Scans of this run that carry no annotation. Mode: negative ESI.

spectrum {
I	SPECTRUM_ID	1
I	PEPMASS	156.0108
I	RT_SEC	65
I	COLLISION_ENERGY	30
156.0108 Th / 100
92.0489 Th / 53
78.9716 Th / 2
}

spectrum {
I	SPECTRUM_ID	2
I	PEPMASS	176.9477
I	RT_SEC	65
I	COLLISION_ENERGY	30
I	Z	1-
176.9474 Th / 19
158.9366 Th / 10
156.9414 Th / 100
94.9789 Th / 9
}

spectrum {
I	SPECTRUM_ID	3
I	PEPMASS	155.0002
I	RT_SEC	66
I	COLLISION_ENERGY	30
72.9914 Th / 100
}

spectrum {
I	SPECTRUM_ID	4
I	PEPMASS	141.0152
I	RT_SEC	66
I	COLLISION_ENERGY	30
104.6620 Th / 90
91.9555 Th / 100
}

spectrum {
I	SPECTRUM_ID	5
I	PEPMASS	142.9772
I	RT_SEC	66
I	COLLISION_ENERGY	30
142.9771 Th / 100
116.3237 Th / 26
92.8823 Th / 24
70.3739 Th / 23
}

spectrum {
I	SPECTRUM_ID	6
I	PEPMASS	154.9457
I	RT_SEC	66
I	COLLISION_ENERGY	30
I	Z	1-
154.9456 Th / 100
72.9914 Th / 1
}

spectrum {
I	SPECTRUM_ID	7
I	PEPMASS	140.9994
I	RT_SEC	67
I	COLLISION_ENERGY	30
93.3395 Th / 73
92.3008 Th / 100
72.3084 Th / 76
}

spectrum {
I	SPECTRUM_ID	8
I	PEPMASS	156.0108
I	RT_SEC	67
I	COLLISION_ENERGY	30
156.0108 Th / 100
92.0489 Th / 49
79.9794 Th / 2
}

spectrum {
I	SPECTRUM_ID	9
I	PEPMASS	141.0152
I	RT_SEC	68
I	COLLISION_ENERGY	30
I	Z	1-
141.0188 Th / 100
92.5545 Th / 76
}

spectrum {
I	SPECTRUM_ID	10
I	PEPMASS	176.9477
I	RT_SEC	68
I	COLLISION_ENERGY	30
176.9477 Th / 18
158.9371 Th / 11
156.9413 Th / 100
94.9790 Th / 10
}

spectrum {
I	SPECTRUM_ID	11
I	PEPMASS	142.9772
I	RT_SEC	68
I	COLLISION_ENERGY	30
142.9774 Th / 100
131.4596 Th / 25
117.9679 Th / 21
104.8407 Th / 22
98.2851 Th / 23
}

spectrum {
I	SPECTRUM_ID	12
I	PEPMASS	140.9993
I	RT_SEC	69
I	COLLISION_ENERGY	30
86.7243 Th / 100
}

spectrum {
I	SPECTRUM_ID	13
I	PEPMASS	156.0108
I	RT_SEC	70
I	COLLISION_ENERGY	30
156.0108 Th / 100
92.0489 Th / 44
79.9793 Th / 4
78.9715 Th / 1
}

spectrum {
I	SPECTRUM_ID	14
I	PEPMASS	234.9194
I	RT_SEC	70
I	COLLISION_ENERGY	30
234.9196 Th / 100
216.9090 Th / 46
214.9123 Th / 18
174.9546 Th / 3
}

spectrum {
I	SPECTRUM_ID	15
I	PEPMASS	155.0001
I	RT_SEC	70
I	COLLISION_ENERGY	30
154.9456 Th / 100
}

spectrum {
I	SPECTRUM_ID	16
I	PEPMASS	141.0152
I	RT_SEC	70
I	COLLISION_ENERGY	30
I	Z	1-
97.6063 Th / 100
}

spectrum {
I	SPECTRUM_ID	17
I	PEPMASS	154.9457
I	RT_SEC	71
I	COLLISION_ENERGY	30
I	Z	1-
154.9457 Th / 100
72.9913 Th / 1
}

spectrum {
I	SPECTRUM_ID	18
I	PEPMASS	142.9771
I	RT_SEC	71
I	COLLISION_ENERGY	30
142.9776 Th / 100
114.4441 Th / 53
82.9077 Th / 53
}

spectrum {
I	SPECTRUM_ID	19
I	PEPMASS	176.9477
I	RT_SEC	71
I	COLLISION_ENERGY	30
176.9477 Th / 19
158.9372 Th / 10
156.9414 Th / 100
94.9789 Th / 10
}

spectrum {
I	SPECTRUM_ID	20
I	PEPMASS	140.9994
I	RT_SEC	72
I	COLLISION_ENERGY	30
90.2253 Th / 83
80.1409 Th / 100
79.5367 Th / 77
71.5139 Th / 90
}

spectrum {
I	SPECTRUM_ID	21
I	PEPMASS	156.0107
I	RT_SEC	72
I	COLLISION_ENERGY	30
156.0108 Th / 100
92.0489 Th / 47
79.9795 Th / 2
}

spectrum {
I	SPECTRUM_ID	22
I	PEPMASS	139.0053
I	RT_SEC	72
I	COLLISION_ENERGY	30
139.0056 Th / 29
96.9584 Th / 100
74.9487 Th / 5
74.9434 Th / 7
}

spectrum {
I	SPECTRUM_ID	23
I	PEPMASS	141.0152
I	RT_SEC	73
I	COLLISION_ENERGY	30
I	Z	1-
130.6695 Th / 77
113.3490 Th / 89
105.7411 Th / 100
97.3037 Th / 84
87.3855 Th / 75
72.4562 Th / 90
}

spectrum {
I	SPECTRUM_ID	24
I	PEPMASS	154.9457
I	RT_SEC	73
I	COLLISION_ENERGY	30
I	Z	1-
154.9456 Th / 100
72.9915 Th / 1
}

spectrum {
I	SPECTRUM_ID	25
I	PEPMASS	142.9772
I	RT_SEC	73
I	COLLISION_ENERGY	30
142.9770 Th / 100
79.2966 Th / 40
77.7848 Th / 46
75.9030 Th / 40
}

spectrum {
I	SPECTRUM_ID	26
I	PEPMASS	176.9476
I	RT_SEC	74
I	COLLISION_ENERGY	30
176.9473 Th / 19
158.9372 Th / 8
156.9414 Th / 100
94.9789 Th / 15
}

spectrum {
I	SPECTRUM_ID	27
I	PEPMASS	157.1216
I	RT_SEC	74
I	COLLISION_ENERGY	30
157.1218 Th / 100
113.9243 Th / 41
112.8893 Th / 3
98.9704 Th / 4
98.9378 Th / 6
96.9747 Th / 14
93.0523 Th / 5
}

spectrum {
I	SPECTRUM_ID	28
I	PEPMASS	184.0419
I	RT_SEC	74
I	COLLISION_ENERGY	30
184.0419 Th / 100
166.0312 Th / 13
155.1148 Th / 2
94.9797 Th / 2
76.9685 Th / 3
}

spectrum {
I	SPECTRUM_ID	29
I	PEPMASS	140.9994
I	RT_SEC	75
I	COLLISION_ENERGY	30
112.5326 Th / 93
112.0389 Th / 100
93.4831 Th / 88
}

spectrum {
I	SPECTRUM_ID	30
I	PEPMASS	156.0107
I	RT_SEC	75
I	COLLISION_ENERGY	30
156.0108 Th / 100
92.0488 Th / 44
79.9793 Th / 2
78.9720 Th / 2
}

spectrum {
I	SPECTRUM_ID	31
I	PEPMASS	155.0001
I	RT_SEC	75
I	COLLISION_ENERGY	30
72.9914 Th / 100
}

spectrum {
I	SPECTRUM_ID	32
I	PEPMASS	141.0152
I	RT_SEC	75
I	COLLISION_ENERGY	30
110.9883 Th / 86
100.5131 Th / 100
90.6205 Th / 80
84.7722 Th / 79
83.1457 Th / 87
71.6314 Th / 86
}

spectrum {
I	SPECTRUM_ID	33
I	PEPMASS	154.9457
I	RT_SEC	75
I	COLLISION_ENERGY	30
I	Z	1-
154.9456 Th / 100
129.9870 Th / 1
72.9914 Th / 1
}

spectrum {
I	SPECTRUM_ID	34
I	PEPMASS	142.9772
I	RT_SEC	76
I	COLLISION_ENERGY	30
142.9775 Th / 100
137.7396 Th / 53
92.3996 Th / 51
}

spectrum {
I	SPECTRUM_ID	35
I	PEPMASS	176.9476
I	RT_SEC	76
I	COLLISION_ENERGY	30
176.9471 Th / 20
158.9368 Th / 11
156.9413 Th / 100
94.9788 Th / 13
}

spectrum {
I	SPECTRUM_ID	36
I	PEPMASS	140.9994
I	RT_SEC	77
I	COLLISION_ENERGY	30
118.3536 Th / 100
97.4472 Th / 80
96.4171 Th / 89
70.1263 Th / 86
}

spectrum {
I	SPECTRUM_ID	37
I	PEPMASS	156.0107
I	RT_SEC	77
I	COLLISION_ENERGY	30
156.0108 Th / 100
92.0489 Th / 44
78.9718 Th / 2
}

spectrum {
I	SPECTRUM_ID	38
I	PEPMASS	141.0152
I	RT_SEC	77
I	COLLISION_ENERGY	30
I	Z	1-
141.0192 Th / 100
94.0023 Th / 65
75.6617 Th / 59
72.8762 Th / 53
}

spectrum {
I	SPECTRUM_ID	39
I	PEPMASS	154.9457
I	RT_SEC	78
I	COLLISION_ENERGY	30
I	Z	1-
154.9457 Th / 100
72.9914 Th / 1
}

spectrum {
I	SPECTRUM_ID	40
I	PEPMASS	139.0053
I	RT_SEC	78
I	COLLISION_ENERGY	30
139.0056 Th / 23
119.5795 Th / 6
104.4112 Th / 6
96.9584 Th / 100
}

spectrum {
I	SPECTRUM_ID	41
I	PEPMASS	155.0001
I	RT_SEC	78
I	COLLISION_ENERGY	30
131.9779 Th / 65
75.0835 Th / 63
72.9915 Th / 100
}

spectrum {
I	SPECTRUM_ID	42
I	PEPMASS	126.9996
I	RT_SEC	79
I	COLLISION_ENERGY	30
77.3032 Th / 90
72.0509 Th / 100
}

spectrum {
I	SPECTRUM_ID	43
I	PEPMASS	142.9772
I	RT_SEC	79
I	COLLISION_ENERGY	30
142.9774 Th / 100
107.8684 Th / 21
84.9410 Th / 20
74.9096 Th / 20
}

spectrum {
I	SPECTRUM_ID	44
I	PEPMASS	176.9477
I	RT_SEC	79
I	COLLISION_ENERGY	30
176.9473 Th / 17
158.9366 Th / 7
156.9413 Th / 100
94.9790 Th / 12
}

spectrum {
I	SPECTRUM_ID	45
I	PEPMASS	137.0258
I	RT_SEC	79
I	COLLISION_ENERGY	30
115.4484 Th / 8
94.9789 Th / 100
76.9684 Th / 13
}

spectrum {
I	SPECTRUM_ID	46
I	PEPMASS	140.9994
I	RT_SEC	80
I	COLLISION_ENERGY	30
89.9662 Th / 100
}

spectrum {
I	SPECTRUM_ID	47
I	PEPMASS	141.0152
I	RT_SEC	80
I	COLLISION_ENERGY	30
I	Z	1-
99.8679 Th / 100
99.7915 Th / 100
}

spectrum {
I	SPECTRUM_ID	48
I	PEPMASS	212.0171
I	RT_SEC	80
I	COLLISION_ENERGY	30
156.0108 Th / 21
148.1115 Th / 100
146.0956 Th / 49
140.9996 Th / 32
136.0420 Th / 23
134.0262 Th / 5
92.0488 Th / 29
}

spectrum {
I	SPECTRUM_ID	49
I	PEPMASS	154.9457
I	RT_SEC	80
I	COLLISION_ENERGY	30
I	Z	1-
154.9457 Th / 100
97.9582 Th / 1
83.0310 Th / 1
72.9912 Th / 1
}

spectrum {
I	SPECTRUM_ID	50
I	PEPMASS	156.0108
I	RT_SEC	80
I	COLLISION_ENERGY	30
156.0108 Th / 100
92.0489 Th / 46
79.9797 Th / 3
}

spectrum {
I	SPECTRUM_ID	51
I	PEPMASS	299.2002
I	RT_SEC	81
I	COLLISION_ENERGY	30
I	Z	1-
299.2002 Th / 100
217.0016 Th / 2
174.9906 Th / 1
}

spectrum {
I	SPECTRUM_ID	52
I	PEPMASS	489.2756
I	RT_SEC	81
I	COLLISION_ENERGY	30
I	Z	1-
283.1091 Th / 100
}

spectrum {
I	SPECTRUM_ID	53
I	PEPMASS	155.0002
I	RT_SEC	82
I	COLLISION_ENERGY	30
131.1668 Th / 84
114.9426 Th / 80
72.9914 Th / 100
}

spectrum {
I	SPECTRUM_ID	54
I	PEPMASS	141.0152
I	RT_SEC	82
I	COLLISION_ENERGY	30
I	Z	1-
141.0188 Th / 100
85.5817 Th / 58
}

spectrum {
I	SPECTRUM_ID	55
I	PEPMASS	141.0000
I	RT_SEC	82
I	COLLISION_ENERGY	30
94.1303 Th / 100
}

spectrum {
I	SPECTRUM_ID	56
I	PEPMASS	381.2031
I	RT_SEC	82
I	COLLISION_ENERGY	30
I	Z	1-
381.2014 Th / 19
299.2002 Th / 100
217.0011 Th / 8
}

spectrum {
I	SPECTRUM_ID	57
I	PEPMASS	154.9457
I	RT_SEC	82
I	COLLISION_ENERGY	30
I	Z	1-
154.9457 Th / 100
72.9911 Th / 1
}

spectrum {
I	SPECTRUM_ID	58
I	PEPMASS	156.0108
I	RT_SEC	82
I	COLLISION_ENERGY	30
156.0108 Th / 100
92.0489 Th / 47
78.9716 Th / 2
}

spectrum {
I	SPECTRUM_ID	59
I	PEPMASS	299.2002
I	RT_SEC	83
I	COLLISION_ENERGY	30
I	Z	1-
299.2002 Th / 100
74.7980 Th / 1
}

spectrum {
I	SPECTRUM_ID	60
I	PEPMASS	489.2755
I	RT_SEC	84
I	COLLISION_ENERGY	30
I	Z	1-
283.1093 Th / 100
}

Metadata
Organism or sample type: Homo sapiens
MS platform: Thermo Q Exactive Plus Orbitrap
Study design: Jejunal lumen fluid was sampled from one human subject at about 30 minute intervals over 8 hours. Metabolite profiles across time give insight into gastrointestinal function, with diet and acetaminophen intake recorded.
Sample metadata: material: jejunum lumen supernatant; method: CSH, negative mode; time: time point 6; factor: Time point 6
Dataset: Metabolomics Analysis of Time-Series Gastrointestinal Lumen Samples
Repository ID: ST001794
